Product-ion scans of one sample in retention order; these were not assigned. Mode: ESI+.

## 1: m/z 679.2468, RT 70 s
337.103 55; 338.106 12; 339.106 2; 365.135 100; 366.137 24; 367.144 4

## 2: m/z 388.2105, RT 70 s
116.071 7; 164.106 8; 212.127 16; 229.154 7; 230.138 100; 231.141 6; 233.076 7; 248.147 7
307.163 21; 355.184 20

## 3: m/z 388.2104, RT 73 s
116.069 8; 164.106 9; 212.128 15; 230.138 100; 231.141 5; 242.102 6; 248.149 9; 307.164 28
355.185 23; 373.196 6

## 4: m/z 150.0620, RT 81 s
77.038 19; 95.048 23; 96.051 3; 105.035 100; 106.039 6

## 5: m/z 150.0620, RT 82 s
77.038 27; 78.041 4; 95.048 28; 96.053 2; 105.034 100; 106.038 9; 122.018 3

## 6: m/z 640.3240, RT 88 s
164.105 12; 277.190 60; 278.190 20; 281.148 16; 305.185 41; 307.199 16; 326.033 15; 394.232 100
395.232 22; 424.240 39

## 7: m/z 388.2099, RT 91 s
116.070 8; 164.106 9; 212.127 18; 230.138 100; 231.136 5; 242.101 5; 248.147 12; 307.164 27
355.184 21; 373.194 10

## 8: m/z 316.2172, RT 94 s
86.096 15; 105.033 36; 106.036 4; 149.059 100; 150.062 11; 159.065 6; 176.090 3; 199.179 4
203.136 2; 216.122 10

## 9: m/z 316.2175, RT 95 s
86.095 18; 99.042 2; 105.032 37; 106.037 2; 149.059 100; 150.062 13; 159.064 6; 176.091 2
199.179 4; 216.122 10

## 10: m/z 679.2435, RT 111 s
337.101 49; 338.106 12; 339.105 3; 365.133 100; 366.136 21; 367.136 3; 391.081 2; 414.191 3
480.197 2

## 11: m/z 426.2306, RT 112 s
125.106 72; 126.110 11; 133.058 14; 153.101 85; 154.105 11; 155.117 44; 169.132 17; 181.095 100
182.099 10; 183.110 44

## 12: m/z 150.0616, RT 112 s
77.037 18; 95.048 28; 99.000 2; 105.033 100; 106.040 5; 108.018 3

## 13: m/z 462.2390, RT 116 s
170.079 21; 188.090 100; 230.137 27; 235.143 53; 263.137 26; 265.150 30; 283.163 84; 301.176 23
319.057 35; 378.202 21

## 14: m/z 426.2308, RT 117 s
125.106 84; 126.111 8; 153.101 73; 154.102 10; 155.117 6; 180.988 10; 181.072 7; 181.096 100
182.101 12; 265.142 11

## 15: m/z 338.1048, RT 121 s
105.033 29; 130.999 15; 149.012 31; 167.019 14; 182.091 16; 215.021 39; 338.104 100

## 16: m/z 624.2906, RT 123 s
116.069 3; 235.142 15; 263.137 17; 265.151 6; 293.147 6; 378.199 14; 408.208 5; 540.000 10
558.010 4; 622.022 100

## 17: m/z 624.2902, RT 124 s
116.069 4; 235.142 19; 263.136 17; 265.152 6; 283.162 4; 293.147 6; 378.199 14; 408.208 5
540.000 10; 622.022 100

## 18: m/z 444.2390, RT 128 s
86.095 13; 114.090 23; 133.060 17; 143.117 34; 153.100 9; 171.111 50; 181.094 18; 199.105 100
233.074 15; 372.086 11

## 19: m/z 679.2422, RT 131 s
337.100 59; 338.104 9; 356.114 2; 365.132 100; 366.133 19; 367.138 3; 374.118 3; 391.090 2

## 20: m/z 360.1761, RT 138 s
105.032 87; 149.060 10; 163.073 100; 181.048 34; 182.045 5; 182.125 7; 183.114 9

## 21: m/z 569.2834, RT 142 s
164.105 12; 196.131 28; 230.136 10; 245.183 15; 323.193 100; 324.196 20; 353.203 17; 371.213 22
389.223 15; 533.263 8

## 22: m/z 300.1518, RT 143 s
85.038 10; 96.080 6; 113.034 4; 113.106 19; 124.074 2; 141.100 100; 142.103 7; 169.095 15
211.105 50; 212.109 5

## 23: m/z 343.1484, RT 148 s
95.048 3; 105.032 74; 106.036 7; 154.060 4; 163.036 3; 163.073 100; 164.074 11; 169.170 5
215.021 4; 247.099 3

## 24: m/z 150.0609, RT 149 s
77.037 31; 78.040 3; 95.047 37; 96.051 7; 105.033 100; 106.035 9; 150.062 4

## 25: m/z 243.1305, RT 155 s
84.043 100; 85.046 3; 86.095 64; 87.099 2; 95.048 2; 129.063 2; 132.100 22; 152.105 2
197.126 9

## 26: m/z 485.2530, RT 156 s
84.042 9; 86.095 17; 132.100 67; 133.102 6; 141.064 4; 197.126 94; 198.129 13; 225.120 6
243.131 100; 244.133 12

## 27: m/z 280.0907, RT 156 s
92.048 30; 108.043 59; 110.058 7; 122.069 9; 124.085 100; 125.088 7; 156.009 53; 186.030 13
204.041 69; 213.110 18

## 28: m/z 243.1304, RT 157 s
84.043 100; 85.048 3; 86.095 61; 87.097 3; 132.100 19; 152.104 2; 197.126 6; 241.136 2

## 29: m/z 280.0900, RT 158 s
92.048 35; 108.043 60; 110.058 6; 122.070 7; 124.085 100; 125.088 9; 156.009 50; 186.030 12
204.041 64; 213.110 19

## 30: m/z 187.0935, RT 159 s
67.052 9; 79.052 29; 81.068 36; 91.054 5; 93.070 8; 95.047 9; 95.084 100; 105.041 6
105.068 27; 123.078 71

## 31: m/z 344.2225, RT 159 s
89.058 39; 105.031 77; 106.035 9; 133.083 25; 163.073 100; 164.076 10; 177.111 7; 188.123 6
217.073 6; 261.060 7

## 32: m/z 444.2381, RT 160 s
86.095 18; 114.089 38; 133.059 19; 143.116 43; 153.100 10; 171.110 61; 181.094 14; 185.126 10
199.105 100; 200.108 9

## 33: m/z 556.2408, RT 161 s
241.137 100; 264.119 50; 281.130 29; 311.172 79; 325.135 24; 337.099 61; 341.180 23; 359.191 23
472.204 48; 502.210 24

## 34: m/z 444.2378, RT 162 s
86.095 29; 114.091 28; 133.058 31; 143.116 35; 171.110 74; 181.094 23; 185.127 15; 199.105 100
233.076 16; 261.061 9

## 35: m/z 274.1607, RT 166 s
86.059 5; 87.042 10; 112.075 5; 114.053 100; 115.057 5; 130.082 3; 142.047 31; 149.097 3
153.090 3; 160.058 17

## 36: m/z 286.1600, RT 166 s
110.058 6; 126.053 16; 128.068 11; 142.084 6; 144.063 54; 154.048 8; 172.058 100; 240.157 11
266.144 5; 284.147 10

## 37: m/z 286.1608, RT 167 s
86.092 7; 98.056 8; 126.052 34; 128.067 15; 144.064 38; 154.047 6; 172.058 100; 215.021 8
240.153 8; 266.143 15

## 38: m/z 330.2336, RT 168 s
72.079 9; 86.094 24; 105.032 25; 149.057 100; 150.059 6; 166.029 3; 184.042 4; 185.162 18
213.158 2; 231.168 8

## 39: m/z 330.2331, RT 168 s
72.080 8; 86.095 18; 105.032 26; 149.057 100; 150.061 6; 166.029 2; 179.044 3; 185.162 12
231.166 4

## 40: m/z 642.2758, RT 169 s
164.105 11; 230.134 9; 318.176 12; 396.185 100; 397.189 26; 426.194 22; 427.198 7; 444.205 16
462.215 13; 606.255 10

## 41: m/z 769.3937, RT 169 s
277.186 69; 305.180 55; 307.196 68; 317.181 32; 335.192 83; 404.246 34; 523.304 99; 524.303 40
553.314 100; 554.314 44

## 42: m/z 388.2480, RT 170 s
87.042 4; 89.058 100; 90.061 5; 133.084 77; 134.087 4; 177.111 25; 221.137 4; 239.147 3
283.172 3; 371.220 11

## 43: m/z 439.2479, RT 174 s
152.068 100; 153.072 9; 154.080 5; 237.156 37; 238.157 6; 265.150 42; 266.155 5; 293.148 4
368.211 4; 439.247 26

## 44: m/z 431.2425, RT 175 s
86.095 85; 132.101 8; 151.036 9; 155.115 17; 183.110 8; 201.120 100; 202.123 10; 203.136 26
229.113 29; 303.085 8

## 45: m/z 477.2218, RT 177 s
164.104 26; 188.067 22; 196.130 13; 205.093 11; 212.124 24; 230.135 100; 396.185 58; 426.194 13
444.206 31; 477.222 27

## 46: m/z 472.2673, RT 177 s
87.039 17; 99.041 15; 129.103 24; 133.084 24; 155.067 18; 226.111 18; 372.248 100; 373.253 16
390.264 25; 470.213 28

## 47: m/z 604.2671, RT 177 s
164.103 13; 196.130 26; 230.135 14; 279.166 22; 357.175 100; 358.179 24; 365.132 12; 387.184 26
405.194 29; 423.205 17

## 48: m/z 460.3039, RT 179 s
89.058 12; 133.084 23; 177.110 14; 231.051 44; 247.081 29; 249.061 57; 287.074 37; 305.086 100
306.091 15; 415.249 12

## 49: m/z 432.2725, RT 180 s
89.058 98; 133.083 100; 134.089 6; 166.120 5; 177.109 32; 184.129 6; 231.052 6; 247.107 6
249.061 13; 415.248 14

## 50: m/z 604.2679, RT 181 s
120.078 14; 198.088 11; 210.109 7; 230.114 12; 279.166 15; 357.175 100; 358.178 23; 387.185 19
405.195 18; 423.205 13

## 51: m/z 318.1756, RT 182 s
86.095 22; 105.032 45; 106.035 18; 146.057 16; 149.057 100; 150.061 68; 151.070 9; 188.068 48
189.070 11; 235.082 8

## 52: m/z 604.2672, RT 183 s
120.078 18; 198.088 12; 230.113 16; 279.165 20; 357.175 100; 358.178 23; 369.174 11; 387.184 24
405.195 24; 423.205 16

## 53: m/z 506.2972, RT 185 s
164.103 20; 196.130 24; 212.124 52; 230.134 100; 248.144 21; 267.152 23; 277.186 66; 307.195 26
325.206 42; 422.258 34

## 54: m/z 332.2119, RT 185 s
86.095 43; 87.054 4; 105.031 23; 128.105 11; 132.101 3; 149.057 100; 150.061 8; 173.125 97
174.128 8; 201.120 3

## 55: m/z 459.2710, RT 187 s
86.095 5; 89.058 98; 133.083 100; 134.085 6; 177.107 30; 183.183 6; 198.085 5; 235.080 5
249.108 12; 311.096 5

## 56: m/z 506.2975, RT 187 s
164.104 32; 212.125 56; 230.135 95; 248.145 23; 277.186 100; 278.190 22; 305.180 27; 307.197 38
325.207 34; 422.257 44

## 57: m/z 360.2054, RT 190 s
86.094 51; 105.031 69; 132.101 9; 149.058 8; 155.114 10; 163.072 66; 181.047 10; 183.109 8
201.120 100; 202.122 16

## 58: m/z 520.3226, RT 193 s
87.043 4; 89.058 69; 133.083 100; 134.086 7; 175.094 3; 177.109 38; 178.113 5; 221.134 6
503.296 17; 504.300 4

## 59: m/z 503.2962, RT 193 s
87.041 8; 89.058 86; 131.068 7; 133.083 100; 134.085 9; 177.109 28; 261.105 8; 265.136 11
267.151 8; 291.116 6

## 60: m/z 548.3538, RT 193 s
89.057 17; 126.021 11; 133.083 45; 177.108 18; 233.073 10; 323.141 16; 337.098 100; 338.102 15
503.297 17; 548.355 19

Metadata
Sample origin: Homo sapiens
Mass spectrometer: maXis
Preparation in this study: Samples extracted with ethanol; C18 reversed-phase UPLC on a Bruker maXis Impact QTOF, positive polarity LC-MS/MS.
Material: feces
Method: C18 RP-UPLC maXis Impact positive mode
Clinical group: healthy late preterm infant
Keywords: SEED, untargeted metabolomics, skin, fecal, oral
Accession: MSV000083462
